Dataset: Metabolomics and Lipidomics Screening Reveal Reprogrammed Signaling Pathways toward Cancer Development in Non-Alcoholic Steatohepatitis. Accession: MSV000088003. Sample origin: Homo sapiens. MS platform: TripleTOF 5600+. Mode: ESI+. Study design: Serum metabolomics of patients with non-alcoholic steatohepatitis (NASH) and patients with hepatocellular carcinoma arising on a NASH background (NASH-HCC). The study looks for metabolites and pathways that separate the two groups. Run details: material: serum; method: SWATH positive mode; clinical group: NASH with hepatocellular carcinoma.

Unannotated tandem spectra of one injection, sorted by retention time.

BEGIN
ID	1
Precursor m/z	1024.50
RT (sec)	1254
               mass  relative abundance
            547.336                  66
            585.305                  44
           1000.676                  43
           1002.063                  40
           1005.634                 100
           1006.591                  36
           1009.497                  59
           1011.666                  69
           1013.594                  52
           1013.717                  40
           1019.550                  38
           1019.706                  39
           1021.679                  38
           1022.694                  34
END

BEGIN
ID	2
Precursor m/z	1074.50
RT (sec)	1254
               mass  relative abundance
            585.299                  60
            613.344                  84
           1050.804                  65
           1052.677                  70
           1053.793                  58
           1055.718                 100
           1056.509                  58
           1057.701                  91
           1059.668                  76
           1061.559                  76
           1065.729                  58
           1067.229                  65
           1067.648                  61
           1070.571                  68
END

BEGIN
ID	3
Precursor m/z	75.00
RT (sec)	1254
               mass  relative abundance
             53.001                  14
             53.039                   4
             55.051                   3
             58.028                   6
             59.048                 100
             60.047                  10
             60.076                   4
             61.028                  12
             65.036                   4
             69.044                  16
             70.063                   6
             72.077                   4
             73.061                   3
END

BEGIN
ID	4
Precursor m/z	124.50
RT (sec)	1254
               mass  relative abundance
             58.066                  59
             59.050                  95
             59.072                  28
             65.039                  51
             72.082                  28
             73.066                  37
             91.054                  21
             93.056                  17
            108.081                  15
            117.072                  18
            118.086                 100
            120.079                  23
            121.029                  35
            121.084                  17
END

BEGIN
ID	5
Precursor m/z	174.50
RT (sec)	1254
               mass  relative abundance
             57.070                  11
             73.065                  15
             91.055                  11
             93.064                  13
            102.092                  12
            133.067                  13
            135.046                  15
            135.111                  11
            149.024                  41
            157.096                  12
            158.096                  12
            158.155                 100
            162.114                  12
            170.098                  17
END

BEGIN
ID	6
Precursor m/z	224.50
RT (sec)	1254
               mass  relative abundance
             93.067                  16
            119.084                  20
            141.001                  15
            145.103                  16
            149.023                  69
            159.063                  17
            163.148                  19
            177.051                  17
            177.128                  25
            205.157                 100
            206.159                  19
            207.166                  15
            219.174                  19
            220.181                  33
END

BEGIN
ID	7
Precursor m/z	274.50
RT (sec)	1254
               mass  relative abundance
             57.071                   4
             95.086                   3
            121.028                   3
            149.024                 100
            150.027                  13
            205.088                   6
            254.249                   7
            256.303                   5
            263.241                   3
            270.280                   5
END

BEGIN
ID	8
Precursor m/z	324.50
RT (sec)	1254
               mass  relative abundance
             95.083                  34
            111.115                  28
            121.100                  30
            147.080                  73
            151.096                  49
            199.169                  35
            253.220                  66
            271.232                  37
            304.300                 100
            307.244                  48
            309.226                  33
            317.114                  54
            319.283                  60
            320.277                  36
END

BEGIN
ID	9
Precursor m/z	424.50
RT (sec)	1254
               mass  relative abundance
            129.017                  18
            185.080                  28
            329.161                  20
            359.293                  22
            377.314                  32
            387.311                  36
            389.331                  29
            403.332                  31
            405.335                  31
            413.306                 100
            414.304                  48
            415.286                  20
            415.352                  19
            417.324                  19
END

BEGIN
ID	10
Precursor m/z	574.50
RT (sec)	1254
               mass  relative abundance
            517.380                  29
            519.401                  29
            550.627                 100
            551.356                  41
            551.625                  43
            555.359                  42
            557.368                  74
            558.370                  33
            559.395                  70
            560.399                  34
            561.401                  41
            562.415                  32
            563.319                  32
            571.336                  47
END

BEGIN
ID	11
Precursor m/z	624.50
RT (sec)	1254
               mass  relative abundance
            355.069                  72
            601.397                  52
            605.424                  65
            607.451                  67
            609.461                  49
            610.187                 100
            611.180                  79
            611.311                  61
            612.186                  61
            615.405                  72
            616.172                  48
            617.372                  61
            619.394                  80
            621.410                  74
END

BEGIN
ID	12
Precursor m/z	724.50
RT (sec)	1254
               mass  relative abundance
            184.074                  94
            185.077                  10
            680.450                  11
            681.454                   5
            682.454                   6
            701.412                   5
            701.560                 100
            702.561                  58
            703.570                  64
            704.578                  32
            705.563                  12
            713.502                   5
            715.541                   6
            724.503                  16
END

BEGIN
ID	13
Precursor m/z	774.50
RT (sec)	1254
               mass  relative abundance
            184.071                  62
            751.549                  32
            752.540                  24
            753.544                  27
            756.551                  27
            757.552                  23
            758.221                  21
            758.558                  19
            760.528                  24
            767.487                 100
            768.494                  51
            769.499                  39
            770.524                  20
            771.509                  21
END

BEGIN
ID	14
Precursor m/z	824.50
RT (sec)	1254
               mass  relative abundance
            184.072                  27
            550.513                  18
            803.564                  16
            804.546                  24
            805.533                  19
            806.583                  18
            807.574                  17
            810.551                  28
            811.516                 100
            812.522                  52
            813.522                  20
            814.558                  24
            815.493                  24
            818.518                  23
END

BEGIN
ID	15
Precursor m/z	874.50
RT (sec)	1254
               mass  relative abundance
            577.516                  48
            599.501                  79
            603.534                  74
            604.537                  34
            852.513                  36
            855.535                 100
            856.575                  62
            857.519                  35
            859.536                  76
            863.709                  41
            866.517                  62
            870.577                  60
            871.573                  44
            872.545                  58
END

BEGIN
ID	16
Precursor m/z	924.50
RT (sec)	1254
               mass  relative abundance
            489.349                  29
            491.317                  24
            505.323                  22
            513.268                  23
            627.531                 100
            628.532                  42
            887.557                  24
            902.486                  28
            904.572                  27
            905.569                  46
            906.261                  25
            909.567                  22
            913.543                  32
            922.027                  22
END

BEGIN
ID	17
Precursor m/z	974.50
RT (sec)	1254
               mass  relative abundance
            489.353                  47
            505.328                  75
            515.278                  49
            527.316                  51
            529.328                  61
            531.355                  58
            543.275                  49
            963.470                  63
            963.627                  51
            964.540                  56
            964.719                 100
            965.702                  81
            966.702                  66
            968.668                  59
END

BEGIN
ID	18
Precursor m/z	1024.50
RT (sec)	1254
               mass  relative abundance
            491.307                  77
            503.305                  66
            545.325                  89
            547.333                 100
            563.314                  69
            567.281                  66
            569.309                  75
            585.278                  69
           1003.678                  88
           1007.647                  84
           1011.627                  96
           1013.706                  91
           1015.674                  65
           1018.632                  65
END

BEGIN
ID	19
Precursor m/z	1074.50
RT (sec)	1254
               mass  relative abundance
            585.296                  51
            587.322                  44
            607.239                  48
           1051.726                  84
           1053.661                  61
           1054.572                  57
           1057.651                  88
           1058.844                  53
           1059.670                 100
           1063.769                  51
           1064.664                  57
           1067.693                  55
           1069.621                  57
           1070.031                  59
END

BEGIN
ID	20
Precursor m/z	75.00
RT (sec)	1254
               mass  relative abundance
             51.023                   4
             53.003                  19
             53.040                   7
             58.870                   5
             59.050                 100
             60.049                   6
             61.030                  11
             65.040                   6
             69.045                  10
             70.060                   4
END

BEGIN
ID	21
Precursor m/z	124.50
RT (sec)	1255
               mass  relative abundance
             58.064                  75
             59.048                 100
             65.038                  53
             73.064                  35
             77.038                  26
             79.052                  20
             91.054                  20
             93.033                  13
            109.009                  18
            118.086                  91
            119.089                  16
            121.029                  35
            121.089                  14
            122.094                  19
END

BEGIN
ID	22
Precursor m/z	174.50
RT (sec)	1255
               mass  relative abundance
             57.071                  13
             93.069                  12
            102.091                  13
            105.071                  12
            117.061                  13
            121.030                  13
            135.045                  27
            135.114                  19
            149.025                  53
            158.098                  14
            158.156                 100
            162.117                  17
            163.133                  14
            171.148                  14
END

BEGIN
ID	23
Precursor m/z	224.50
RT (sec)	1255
               mass  relative abundance
             91.053                  16
             93.069                  21
             95.083                  21
            129.069                  16
            133.100                  17
            145.102                  20
            149.022                  81
            159.065                  22
            163.149                  22
            177.127                  21
            205.158                 100
            206.161                  18
            219.174                  31
            220.182                  30
END

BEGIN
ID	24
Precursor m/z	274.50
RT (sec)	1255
               mass  relative abundance
             57.070                   4
            121.030                   3
            149.024                 100
            150.027                  12
            205.088                   6
            254.251                   5
            256.302                   4
            270.282                   3
END

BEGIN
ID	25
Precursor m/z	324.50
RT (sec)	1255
               mass  relative abundance
            112.895                  38
            135.117                  29
            147.081                  49
            151.099                  36
            197.930                  33
            199.166                  39
            253.217                  94
            281.246                  33
            285.249                  50
            304.302                 100
            307.258                  50
            312.347                  33
            317.118                  55
            318.281                  30
END

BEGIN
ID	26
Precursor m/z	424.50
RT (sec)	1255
               mass  relative abundance
            129.016                  17
            185.080                  17
            359.294                  16
            377.314                  24
            387.313                  32
            389.326                  27
            401.309                  17
            403.330                  19
            405.333                  30
            413.305                 100
            414.306                  43
            415.325                  45
            419.321                  16
            421.339                  17
END

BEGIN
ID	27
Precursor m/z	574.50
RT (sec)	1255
               mass  relative abundance
            519.402                  32
            550.630                 100
            551.361                  38
            551.635                  48
            555.365                  43
            557.378                  80
            558.376                  36
            559.397                  74
            560.402                  31
            561.408                  35
            563.315                  35
            563.426                  32
            565.379                  31
            571.339                  46
END

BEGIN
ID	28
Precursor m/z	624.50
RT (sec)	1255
               mass  relative abundance
            355.068                  54
            601.397                  40
            603.413                  50
            605.440                  39
            609.466                  50
            610.188                 100
            611.184                  69
            611.320                  45
            612.187                  49
            615.419                  70
            616.183                  40
            617.381                  58
            619.397                  51
            621.411                  69
END

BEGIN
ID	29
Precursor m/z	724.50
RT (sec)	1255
               mass  relative abundance
            184.072                  97
            185.075                  10
            547.331                   5
            664.469                   4
            680.441                  10
            682.449                   4
            701.557                 100
            702.556                  66
            703.389                   4
            703.566                  63
            704.575                  27
            705.579                  12
            713.495                   6
            724.502                  18
END

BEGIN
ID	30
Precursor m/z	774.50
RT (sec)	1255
               mass  relative abundance
            184.074                  45
            750.548                  14
            751.560                  35
            752.557                  16
            754.543                  22
            756.554                  20
            758.224                  18
            758.576                  12
            759.216                  14
            760.217                  12
            763.449                  13
            767.495                 100
            768.497                  67
            769.503                  27
END
